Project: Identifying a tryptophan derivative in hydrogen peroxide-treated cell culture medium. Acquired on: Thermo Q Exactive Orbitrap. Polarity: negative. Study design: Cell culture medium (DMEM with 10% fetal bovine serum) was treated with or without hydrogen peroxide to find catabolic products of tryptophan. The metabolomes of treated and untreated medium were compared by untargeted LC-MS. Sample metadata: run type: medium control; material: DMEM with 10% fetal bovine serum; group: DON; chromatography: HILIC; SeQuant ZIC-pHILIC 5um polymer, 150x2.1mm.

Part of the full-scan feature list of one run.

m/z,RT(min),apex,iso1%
226.2674,24.69,1.1e5,-
295.1799,24.69,1.0e5,-
931.1924,24.69,1.0e5,-
720.7667,24.69,9.2e4,-
782.0801,24.69,7.6e4,-
79.9977,24.69,7.2e4,-
228.9572,24.73,2.4e5,-
800.7727,24.73,2.4e5,-
163.0726,24.73,1.5e5,-
368.0080,24.73,1.4e5,-
825.3974,24.73,1.2e5,-
185.9753,24.73,1.2e5,-
653.3184,24.73,1.1e5,-
162.8464,24.73,1.1e5,-
708.8054,24.73,9.3e4,-
816.0847,24.73,9.0e4,-
100.5633,24.73,7.7e4,-
108.6576,24.73,6.1e4,-
730.7874,24.76,2.3e5,-
527.8441,24.76,1.8e5,-
241.9212,24.76,1.6e5,-
283.9127,24.76,1.2e5,-
184.9217,24.76,1.0e5,-
274.9259,24.80,1.7e5,-
527.8314,24.80,1.3e5,-
452.3800,24.80,9.6e4,-
168.9721,24.80,7.6e4,-
335.0050,24.82,2.3e5,-
442.8909,24.82,1.3e5,-
346.8884,24.82,7.5e4,-
80.0235,24.82,7.2e4,-
79.6065,24.82,5.2e4,-
91.0389,24.85,1.6e5,-
330.8707,24.85,6.7e4,-
121.8809,24.85,6.2e4,-
67.6042,24.85,5.0e4,-
70.9276,24.85,4.3e4,-
311.8914,24.88,2.1e5,-
303.9028,24.88,1.6e5,-
417.8555,24.88,1.1e5,-
101.0595,24.88,6.8e4,-
115.4429,24.88,6.5e4,-
364.8736,24.91,1.4e5,-
356.8853,24.91,1.4e5,-
180.9254,24.91,1.0e5,-
418.8664,24.91,5.9e4,-
370.8634,24.91,5.5e4,-
186.9985,24.91,5.4e4,-
162.8084,24.91,4.4e4,-
194.6462,24.91,3.8e4,-
397.8599,24.94,1.5e5,-
394.8509,24.94,9.6e4,-
332.9011,24.94,9.5e4,-
162.8463,24.94,7.5e4,-
157.1320,24.94,6.6e4,-
392.8817,24.94,5.6e4,-
133.8869,24.94,5.2e4,-
100.9294,24.94,4.3e4,-
251.9428,24.94,4.1e4,-
264.9082,24.94,3.4e4,-
262.9074,24.96,1.8e5,-
93.0178,24.96,9.5e4,-
372.8934,24.96,7.9e4,-
166.9965,24.96,7.8e4,-
115.0754,24.96,6.9e4,-
92.0243,24.96,6.2e4,-
434.8434,24.96,5.9e4,-
384.8945,24.96,3.8e4,-
291.8953,24.98,2.2e5,-
250.9202,24.98,1.2e5,-
123.9009,24.98,1.1e5,-
336.8887,24.98,9.4e4,-
146.9854,24.98,8.6e4,-
283.9062,24.98,8.6e4,-
258.9091,24.98,8.2e4,-
286.9224,24.98,6.1e4,-
352.8942,24.98,4.9e4,-
142.9814,24.98,4.7e4,-
91.0050,24.98,3.6e4,-
252.9502,24.98,3.6e4,-
436.8445,24.98,2.8e4,-
292.9083,25.00,8.8e4,-
279.3450,25.00,4.7e4,-
436.8354,25.00,4.2e4,-
266.9291,25.02,1.3e5,-
141.0072,25.02,3.5e4,-
154.9464,25.02,3.2e4,-
135.9441,25.02,2.7e4,-
224.9060,25.04,9.1e4,-
224.9154,25.04,5.3e4,-
239.9291,25.04,4.7e4,-
306.9217,25.04,4.5e4,-
180.9573,25.06,2.0e5,13
246.9296,25.06,1.7e5,15
328.8794,25.06,1.6e5,-
188.8924,25.06,1.1e5,-
264.8987,25.06,9.4e4,-
196.9350,25.06,9.2e4,-
212.9575,25.06,8.1e4,-
238.9126,25.06,7.0e4,-
184.9225,25.06,5.9e4,-
334.7870,25.06,5.0e4,-
185.0140,25.06,5.0e4,-
96.9837,25.06,2.9e4,-
222.9144,25.08,2.3e5,-
105.9348,25.08,1.9e5,-
172.9694,25.08,5.3e4,-
226.9362,25.08,3.7e4,-
100.9663,25.10,2.1e5,-
122.9421,25.10,1.1e5,-
200.9567,25.12,1.9e5,-
158.9336,25.12,1.1e5,-
158.9432,25.12,6.8e4,-
160.9639,25.12,6.1e4,-
134.9845,25.16,8.7e4,-
118.9409,25.18,1.8e5,-
140.9646,25.18,1.6e5,13
101.9797,25.18,5.8e4,-
194.9515,25.18,4.8e4,-
178.9746,25.20,5.0e4,-
94.9961,25.20,4.6e4,-
91.0389,25.23,1.4e5,-
355.8730,25.23,8.5e4,-
408.8551,25.23,8.4e4,-
146.9650,25.23,7.5e4,-
116.9275,25.23,3.0e4,-
172.9571,25.25,1.8e5,-
350.8703,25.25,1.1e5,-
93.0178,25.25,6.7e4,-
375.8692,25.25,5.3e4,-
522.8068,25.25,3.5e4,-
456.8350,25.25,3.4e4,-
628.7722,25.25,3.1e4,-
500.8249,25.25,2.5e4,-
310.8776,25.27,1.9e5,-
416.8422,25.27,1.4e5,-
288.8957,25.27,5.5e4,-
94.9966,25.27,4.1e4,-
94.9631,25.27,3.8e4,-
363.8600,25.27,3.7e4,-
538.7815,25.27,2.6e4,-
372.8781,25.27,2.2e4,-
432.8161,25.30,6.7e4,-
424.8295,25.30,2.5e4,-
180.9313,25.30,2.3e4,-
326.8516,25.33,1.3e5,-
366.8442,25.33,5.7e4,-
266.9137,25.33,3.1e4,-
382.8184,25.35,5.2e4,-
448.7903,25.35,4.9e4,-
94.9625,25.35,4.3e4,-
216.9308,25.35,3.2e4,-
174.9077,25.35,2.2e4,-
304.8696,25.38,7.3e4,-
464.7643,25.38,3.4e4,-
196.9314,25.38,2.6e4,-
184.9287,25.40,9.7e4,-
140.9386,25.40,8.0e4,-
238.8885,25.40,6.0e4,-
244.9315,25.40,4.1e4,-
404.8262,25.40,3.7e4,-
200.9412,25.46,2.2e5,-
342.8256,25.46,1.2e5,-
93.0178,25.46,6.8e4,-
480.7386,25.46,3.3e4,-
344.8236,25.46,2.7e4,-
140.0041,25.46,2.5e4,-
282.8876,25.48,1.5e5,-
398.7924,25.48,4.3e4,-
183.9339,25.48,2.4e4,-
116.9816,25.51,1.6e5,-
91.0389,25.51,1.4e5,-
160.9121,25.51,6.0e4,-
382.8443,25.51,6.0e4,-
212.9055,25.51,2.9e4,-
159.9644,25.51,2.5e4,-
156.9386,25.53,2.0e5,-
420.8001,25.53,1.3e5,-
414.7662,25.53,5.3e4,-
115.9745,25.53,4.8e4,-
340.8303,25.53,3.1e4,-
236.9284,25.53,2.5e4,-
72.9574,25.53,2.5e4,-
198.8547,25.53,2.5e4,-
116.9353,25.55,1.6e5,-
74.9667,25.55,1.2e5,-
156.9511,25.55,9.4e4,-
210.8813,25.55,7.6e4,-
119.0005,25.55,6.8e4,-
438.7720,25.55,6.1e4,-
360.7979,25.55,5.7e4,-
376.7718,25.55,5.6e4,-
232.9049,25.55,5.5e4,-
336.8086,25.55,4.1e4,-
458.7563,25.55,3.9e4,-
95.9675,25.55,3.9e4,-
236.7945,25.55,3.7e4,-
520.7571,25.55,3.6e4,-
498.7753,25.55,3.2e4,-
198.8532,25.55,3.1e4,-
161.9565,25.55,3.0e4,-
272.8282,25.55,2.4e4,-
218.9135,25.55,2.4e4,-
196.9054,25.55,2.4e4,-
216.9154,25.57,1.5e5,-
254.8626,25.57,1.3e5,-
116.9808,25.57,1.3e5,-
160.9860,25.57,7.0e4,-
240.8571,25.57,6.3e4,-
190.8817,25.57,5.4e4,-
98.9657,25.57,4.2e4,-
474.7304,25.57,3.9e4,-
183.9646,25.57,3.0e4,-
150.9461,25.57,2.9e4,-
96.9837,25.57,2.6e4,-
177.9306,25.59,1.7e5,-
360.8623,25.59,5.0e4,-
221.8902,25.59,4.9e4,-
158.9363,25.59,4.0e4,-
100.9636,25.59,3.6e4,-
172.9252,25.59,3.6e4,-
242.8948,25.59,2.7e4,-
512.6863,25.59,2.4e4,-
340.8138,25.59,2.4e4,-
358.7997,25.62,2.1e5,-
436.7740,25.62,1.9e5,5
374.7736,25.62,1.8e5,5
398.8181,25.62,1.6e5,-
194.9073,25.62,1.5e5,-
238.8849,25.62,7.0e4,-
117.9537,25.62,5.2e4,-
400.8161,25.62,4.9e4,-
254.8714,25.62,4.6e4,-
430.7401,25.62,4.5e4,-
536.7315,25.62,4.2e4,-
210.9257,25.62,4.1e4,-
496.7124,25.62,3.6e4,-
422.7982,25.62,3.6e4,-
294.8514,25.62,3.5e4,-
179.9288,25.62,2.6e4,-
134.9149,25.64,1.3e5,-
139.9447,25.64,4.5e4,-
150.9585,25.64,3.4e4,-
240.8829,25.64,2.4e4,-
138.9905,25.64,2.3e4,-
95.9679,25.66,2.7e4,-
236.7962,25.66,2.3e4,-
116.9360,25.68,1.3e5,-
93.0178,25.68,6.8e4,-
202.9174,25.68,4.8e4,-
94.9631,25.68,4.2e4,-
194.9486,25.70,6.8e4,-
157.9394,25.70,2.6e4,-
174.9143,25.70,2.3e4,-
94.9625,25.86,4.6e4,-
96.9880,25.86,2.5e4,-
255.2328,25.97,4.5e4,19
116.9362,25.97,3.5e4,-
91.0366,25.97,2.9e4,-
91.0055,26.00,2.5e4,-
94.9630,26.02,4.4e4,-
93.0178,26.06,7.3e4,-
162.9390,26.06,2.6e4,-
98.9657,26.09,3.5e4,-
326.8516,26.11,5.4e4,-
283.2643,26.11,2.6e4,21
286.0470,26.13,5.3e4,16
366.8443,26.13,2.2e4,-
244.9056,26.18,9.3e4,-
101.9798,26.18,2.9e4,-
94.9626,26.23,4.6e4,-
310.8778,26.30,4.7e4,-
146.9650,26.41,2.0e5,-
93.0178,26.41,6.5e4,-
95.9846,26.46,4.4e4,-
98.9657,26.46,3.9e4,-
118.0080,26.48,6.7e4,-
91.0369,26.55,2.7e4,-
94.9632,26.58,4.3e4,-
174.9541,26.64,3.5e4,-
114.9353,26.67,8.2e4,-
194.9517,26.67,4.2e4,-
294.9038,26.76,4.0e4,-
98.9657,26.80,4.0e4,-
131.0353,27.11,2.6e4,-
93.0178,27.17,6.9e4,-
98.9657,27.17,3.7e4,-
136.0507,27.22,4.7e4,-
91.0055,27.22,2.4e4,-
91.0290,27.24,3.2e4,-
194.9517,27.29,5.0e4,-
110.0349,27.29,2.7e4,-
145.0511,27.31,3.2e4,-
149.0460,27.36,2.2e4,-
68.0130,27.45,3.3e4,-
95.0239,27.45,2.4e4,-
118.9410,27.54,8.6e4,-
148.0507,27.61,4.0e4,-
108.0193,27.61,3.1e4,-
134.0350,27.61,2.8e4,-
109.0397,27.64,1.2e5,-
83.0240,27.64,1.1e5,-
107.0352,27.64,1.0e5,-
122.0349,27.64,5.9e4,-
91.0290,27.64,4.3e4,-
163.0617,27.64,3.7e4,-
132.0557,27.64,3.7e4,-
133.0510,27.64,2.3e4,-
93.0179,27.89,6.9e4,-
98.9657,27.89,4.1e4,-
93.0178,28.03,6.1e4,-
98.9657,28.26,3.7e4,-
114.9355,28.42,6.1e4,-
98.9657,28.47,3.8e4,-
94.9961,28.54,4.6e4,-
91.0365,28.56,2.9e4,-
114.9353,28.63,7.7e4,-
98.9657,28.70,3.8e4,-
255.2329,28.74,5.6e4,17
286.0471,28.79,5.5e4,-
91.0289,28.79,2.4e4,-
91.0389,28.81,1.6e5,-
93.0178,28.84,6.7e4,-
107.0352,28.84,4.6e4,-
174.9541,28.86,3.4e4,-
93.0178,28.98,7.7e4,-
114.9367,29.02,6.1e4,-
83.0240,29.07,7.0e4,-
174.9541,29.07,3.1e4,-
194.9517,29.09,4.6e4,-
94.9962,29.21,4.2e4,-
93.0178,29.30,6.6e4,-
93.0178,29.46,6.5e4,-
98.9657,29.46,4.0e4,-
91.0365,29.51,2.7e4,-
83.0240,29.55,6.9e4,-
174.9541,29.62,2.5e4,-
114.9359,29.69,6.2e4,-
93.0179,29.74,6.7e4,-
93.0179,29.88,6.4e4,-
